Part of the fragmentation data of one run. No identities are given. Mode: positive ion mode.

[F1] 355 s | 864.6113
184.073	9
604.539	16
679.559	14
806.571	100
864.600	52

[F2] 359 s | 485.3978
59.060	2
121.026	2
132.143	1
149.060	7
165.088	21
165.113	1
191.110	1
303.307	3
321.317	26
411.444	1
450.421	3
467.424	2
485.399	100

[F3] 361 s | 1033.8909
184.070	4
623.500	6
706.535	100
1033.891	13

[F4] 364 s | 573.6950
123.115	2
125.103	1
207.183	6
515.441	3
573.703	100

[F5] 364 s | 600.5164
133.084	3
139.108	3
157.120	5
197.151	10
277.218	30
295.229	39
309.243	55
322.335	9
322.351	5
327.252	62
565.474	7
583.490	100
583.533	5

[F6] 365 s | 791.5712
184.073	10
605.546	3
606.544	11
732.555	10
733.556	100
754.542	6

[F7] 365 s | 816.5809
184.072	10
341.306	6
627.532	100
629.549	4
631.557	18
674.514	3
675.526	26
758.569	6
799.553	12
806.570	7
807.574	15
808.579	15
809.567	7

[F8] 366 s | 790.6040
184.073	13
603.531	4
604.539	6
605.544	33
649.520	3
732.554	100

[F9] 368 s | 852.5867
281.050	18
341.021	27
355.070	54
356.077	30
357.070	44
371.103	32
373.101	31
445.119	17
574.561	18
592.579	25
754.620	100
772.623	53
794.568	22
817.214	47

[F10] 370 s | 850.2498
223.064	2
266.997	2
281.049	5
297.080	2
341.018	6
355.071	24
371.102	19
429.089	8
445.120	13
503.106	3
577.126	2
665.553	4
815.215	11
850.246	100

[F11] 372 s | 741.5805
339.289	1
556.496	1
557.503	2
558.492	1
558.513	4
599.486	1
600.506	15
626.500	1
681.503	3
682.500	15
741.574	100

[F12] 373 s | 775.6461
184.073	20
590.560	5
717.589	100
775.643	17

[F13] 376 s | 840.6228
184.073	10
655.566	7
699.535	98
782.570	100

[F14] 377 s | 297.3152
83.087	4
149.022	100
150.027	91
205.086	9
206.088	24
280.163	39

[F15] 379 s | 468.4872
59.064	18
283.174	9
298.331	3
310.342	4
410.431	58
410.451	15
410.476	2
450.464	5
451.480	11
468.488	100

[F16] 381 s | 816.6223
184.071	12
630.553	3
631.558	21
675.534	14
758.567	100

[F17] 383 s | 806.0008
184.074	100
340.391	18
368.430	24
386.357	9
396.392	21
410.444	38
466.434	25
606.553	23
746.567	10
747.559	71
747.592	70
748.593	10
784.585	64
784.638	10

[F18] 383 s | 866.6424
184.073	8
681.583	25
808.584	100

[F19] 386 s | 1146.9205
368.423	5
396.384	33
579.528	4
580.530	6
605.541	6
642.594	5
764.520	5
791.564	17
792.609	15
793.606	17
806.566	51
807.564	100
808.577	15
1128.721	8

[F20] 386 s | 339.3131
98.976	83
127.087	31
158.998	53
322.334	100

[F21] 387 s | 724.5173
335.254	5
337.271	14
339.288	17
386.231	2
386.254	4
386.263	1
388.261	12
460.266	2
462.268	2
583.490	5
583.518	14
583.548	2
707.506	4
724.527	100

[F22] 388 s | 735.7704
184.072	88
185.075	19
186.077	12
340.396	14
354.371	3
368.388	100
735.773	32

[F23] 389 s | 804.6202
184.072	17
605.551	100
621.482	4
745.465	4
746.573	87

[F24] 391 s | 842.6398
184.072	10
657.574	10
701.547	3
784.582	100

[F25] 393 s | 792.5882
184.073	18
605.548	4
606.548	8
607.555	34
651.531	25
734.567	100
792.582	96

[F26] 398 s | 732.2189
124.998	3
184.073	100
185.073	5
590.511	3
591.526	4

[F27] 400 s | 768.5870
184.073	12
579.537	6
627.534	54
760.580	4
768.577	100

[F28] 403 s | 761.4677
86.097	3
124.999	8
184.072	100
185.075	42
759.156	15

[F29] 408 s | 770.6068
184.074	10
262.248	2
572.539	4
590.546	4
627.532	3
628.536	5
629.542	41
752.604	11
770.596	100

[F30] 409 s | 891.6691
264.269	8
265.273	4
613.613	8
630.615	4
631.624	21
649.643	4
793.675	100
811.680	31
873.627	3

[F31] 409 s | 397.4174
58.068	7
282.310	6
283.317	9
327.333	3
338.380	100
341.350	6
356.389	4

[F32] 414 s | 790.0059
124.998	5
184.074	100
185.076	38
186.077	25
592.574	6
604.526	6
604.556	6
605.551	75
610.576	4
787.083	6

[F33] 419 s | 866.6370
343.197	8
606.600	3
606.622	17
624.630	26
681.572	19
763.456	39
768.641	3
786.680	18
806.500	100
808.593	9

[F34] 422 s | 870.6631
184.073	9
685.613	44
812.613	100

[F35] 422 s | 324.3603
57.070	1
69.076	1
83.087	1
95.090	1
113.057	1
149.020	1
149.028	3
205.100	2
279.153	4
279.170	7
324.364	100

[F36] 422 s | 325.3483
57.070	28
69.069	31
83.083	17
88.113	17
97.099	9
199.140	26
280.167	100

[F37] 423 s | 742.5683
264.267	14
278.286	2
537.530	4
542.461	4
544.536	2
544.560	2
562.554	22
580.565	5
627.530	3
683.497	10
724.606	51
742.574	100

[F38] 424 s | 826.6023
413.268	100
627.514	30
768.555	17
768.622	5

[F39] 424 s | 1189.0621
289.147	4
574.528	4
637.449	4
637.476	12
752.559	10
993.637	4
1087.343	4
1120.344	20
1120.377	4
1120.682	31
1183.386	90
1183.708	100
1184.411	12

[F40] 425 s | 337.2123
59.062	100
59.087	3

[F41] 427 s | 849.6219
184.073	34
185.074	4
262.041	7
298.342	30
298.357	10
436.375	28
534.523	5
552.529	3
552.556	10
762.603	100
762.639	4

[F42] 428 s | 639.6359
88.113	28
252.266	2
264.270	8
282.281	1
284.265	3
311.303	1
534.522	20
552.517	2
552.529	1
552.548	6
621.599	1
622.391	5
622.419	4
639.635	100

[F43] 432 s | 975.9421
338.377	11
382.399	10
424.414	100
534.526	23
534.557	3
552.538	33
975.938	36

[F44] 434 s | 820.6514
184.073	12
679.564	5
762.600	100
820.640	37

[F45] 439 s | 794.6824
184.073	7
264.269	13
614.609	6
614.629	2
653.549	54
735.521	2
789.612	8
789.654	3
794.678	100

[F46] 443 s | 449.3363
59.062	45
396.473	6
449.341	100

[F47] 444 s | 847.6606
184.072	10
661.613	8
662.616	75
788.615	10
789.621	100

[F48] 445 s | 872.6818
184.073	4
687.628	100
814.632	38

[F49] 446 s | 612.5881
251.083	3
269.109	5
284.294	8
499.236	4
500.251	3
577.515	7
594.585	74
612.589	100

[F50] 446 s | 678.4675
437.184	9
493.231	3
493.261	13
549.314	16
580.548	8
605.366	12
605.396	15
620.594	6
643.646	4
660.653	5
661.436	100
661.504	4
678.460	19

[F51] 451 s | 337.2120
59.063	100
337.214	55

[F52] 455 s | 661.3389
203.183	12
269.230	23
287.234	22
288.246	14
313.285	18
339.289	94
340.293	100
387.285	14
439.210	11
495.264	14
607.384	24
626.525	41
643.538	11
644.538	100

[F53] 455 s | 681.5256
439.203	7
440.207	8
495.265	14
496.268	18
551.327	18
552.330	27
607.390	21
608.392	48
663.452	12
664.455	100
665.534	4
665.943	5
666.146	6
666.533	6

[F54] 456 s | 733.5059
71.062	12
184.073	3
339.289	1
340.295	1
341.292	1
366.259	1
368.316	1
369.328	1
370.327	1
394.302	1
591.554	1
592.559	1
592.582	1
733.503	100

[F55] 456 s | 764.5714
102.129	26
439.202	3
495.265	13
551.327	19
579.532	5
607.390	30
663.453	85
764.570	100

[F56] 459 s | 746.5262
84.083	4
184.073	34
339.293	3
605.552	100
686.441	15
705.495	3

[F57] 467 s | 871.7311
184.072	15
480.510	3
481.514	3
686.617	9
813.681	100
871.735	31

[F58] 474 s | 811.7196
264.268	15
265.271	9
613.608	13
630.619	7
631.622	41
649.628	7
752.592	6
793.674	100

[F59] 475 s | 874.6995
689.642	100
816.646	10

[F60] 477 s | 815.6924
184.073	21
264.268	8
265.271	6
605.603	5
616.598	5
617.606	26
619.616	4
634.610	5
635.615	29
653.625	3
797.667	82
815.692	100

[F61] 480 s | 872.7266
59.063	1
634.613	2
634.645	1
687.625	39
796.639	1
796.676	4
814.691	4
872.733	100

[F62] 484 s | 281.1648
121.027	3
123.032	3
149.023	51
150.027	74
151.027	100
205.086	5
206.094	6
207.093	18
281.161	25

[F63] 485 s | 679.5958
59.063	16
380.296	2
381.296	3
382.291	2
382.310	2
408.330	3
567.320	3
573.472	2
574.496	5
603.571	4
621.611	8
662.561	3
663.454	10
679.591	100

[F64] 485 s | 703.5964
59.063	13
184.083	3
312.350	2
314.276	3
339.302	2
424.447	2
425.451	1
686.400	1
703.595	100

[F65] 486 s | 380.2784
102.129	100
149.029	9
205.084	5
363.312	3
380.277	30

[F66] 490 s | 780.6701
264.269	14
354.368	1
361.276	1
469.280	2
481.384	1
600.599	5
602.607	1
602.626	1
618.617	4
618.638	1
639.563	1
737.549	6
745.647	2
780.670	100

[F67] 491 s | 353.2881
58.070	15
74.094	70
270.118	100
309.221	36

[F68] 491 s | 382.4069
88.111	3
103.132	7
282.307	6
282.320	15
282.339	9
284.328	18
300.322	73
300.349	5
312.353	10
382.409	100

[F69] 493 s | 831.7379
184.073	3
264.270	4
265.272	5
266.275	3
631.619	7
632.627	9
633.626	18
649.633	7
650.634	10
651.638	23
811.684	3
812.698	4
813.689	100

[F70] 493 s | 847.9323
264.269	3
354.407	18
631.624	4
632.624	13
650.634	18
662.614	22
668.642	3
789.626	3
812.686	100
830.694	88

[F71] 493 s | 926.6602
377.322	2
448.343	12
500.280	1
508.366	18
568.384	1
568.401	1
628.412	1
628.424	1
850.672	7
866.630	10
866.673	1
868.673	6
868.698	2
926.653	100

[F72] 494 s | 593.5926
309.327	9
310.309	28
327.341	13
338.342	1
354.395	1
355.420	3
506.526	2
546.556	1
562.531	1
562.558	1
575.577	1
576.420	2
576.588	1
593.598	100

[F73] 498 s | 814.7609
264.268	11
265.271	10
266.275	3
616.630	9
632.630	5
633.637	10
634.640	33
652.647	5
796.693	100

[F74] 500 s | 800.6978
184.072	3
264.274	5
302.304	3
354.366	3
522.600	4
602.604	3
602.641	6
620.628	53
638.640	79
659.579	5
782.651	6
794.679	7
794.700	5
800.692	100

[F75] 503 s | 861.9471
354.409	100
861.945	39

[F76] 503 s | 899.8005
88.113	8
264.270	8
354.413	7
508.542	66
509.547	80
598.529	42
614.619	7
632.630	34
650.653	10
714.663	5
794.680	100
812.690	55
839.702	36
841.723	6

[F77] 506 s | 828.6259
264.268	6
630.620	14
648.628	17
687.626	100
810.676	58

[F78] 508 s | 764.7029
102.129	12
184.072	2
551.315	1
579.535	26
607.379	2
607.411	1
663.452	4
663.617	3
680.668	1
706.698	1
747.603	1
762.064	1
762.249	1
764.697	100

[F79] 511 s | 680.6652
383.315	8
407.315	12
439.203	4
495.266	18
551.327	22
575.503	13
607.390	33
663.453	100
680.660	10

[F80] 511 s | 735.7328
88.113	11
184.074	9
184.090	2
282.274	10
354.405	1
612.605	2
630.583	2
630.622	15
634.652	9
648.628	4
735.727	100

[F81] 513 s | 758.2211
147.064	1
207.031	1
221.083	2
267.003	1
281.050	12
324.979	1
326.972	1
341.015	7
355.068	4
415.036	5
429.091	6
503.110	11
755.790	1
758.223	100

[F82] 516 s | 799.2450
59.066	4
88.113	2
149.016	2
391.266	4
391.288	10
392.276	4
392.297	6
598.504	2
598.525	36
599.537	23
781.681	7
799.248	100

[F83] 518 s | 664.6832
327.081	5
384.141	6
439.204	15
440.211	26
495.265	26
496.267	72
551.323	20
552.332	65
606.616	10
607.388	9
608.396	100
646.681	40
646.712	7
647.677	8

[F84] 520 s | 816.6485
184.073	22
538.509	3
631.561	3
675.619	100

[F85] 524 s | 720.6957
421.332	54
423.344	40
442.306	4
579.534	100
579.584	5
601.522	69
605.550	89
633.632	8
662.683	98
702.734	6
703.577	12
703.595	5
703.701	5
720.695	52

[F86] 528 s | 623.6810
88.113	14
536.577	100
623.682	29

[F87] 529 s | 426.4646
62.065	9
62.073	5
88.112	1
102.125	2
426.466	100

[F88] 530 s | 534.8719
268.298	100
282.283	3
284.280	5
296.331	3
298.307	3
338.368	5
338.388	5

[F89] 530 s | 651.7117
116.145	4
264.268	17
265.271	11
292.300	7
293.296	4
368.327	5
536.587	7
550.603	5
564.610	9
603.632	5
615.630	11
633.636	100

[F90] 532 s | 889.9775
354.409	100
536.589	3
689.640	3
690.646	16
704.668	6
831.667	5
872.704	14
889.975	44

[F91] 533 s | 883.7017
184.072	13
711.617	5
764.697	12
764.738	4
835.617	19
872.709	100
883.715	79

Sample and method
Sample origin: Mus musculus
Material: dorsal root ganglia
Strain: C57BL/6
Treatment: high-fat diet
Time: 16 weeks of age
Dataset: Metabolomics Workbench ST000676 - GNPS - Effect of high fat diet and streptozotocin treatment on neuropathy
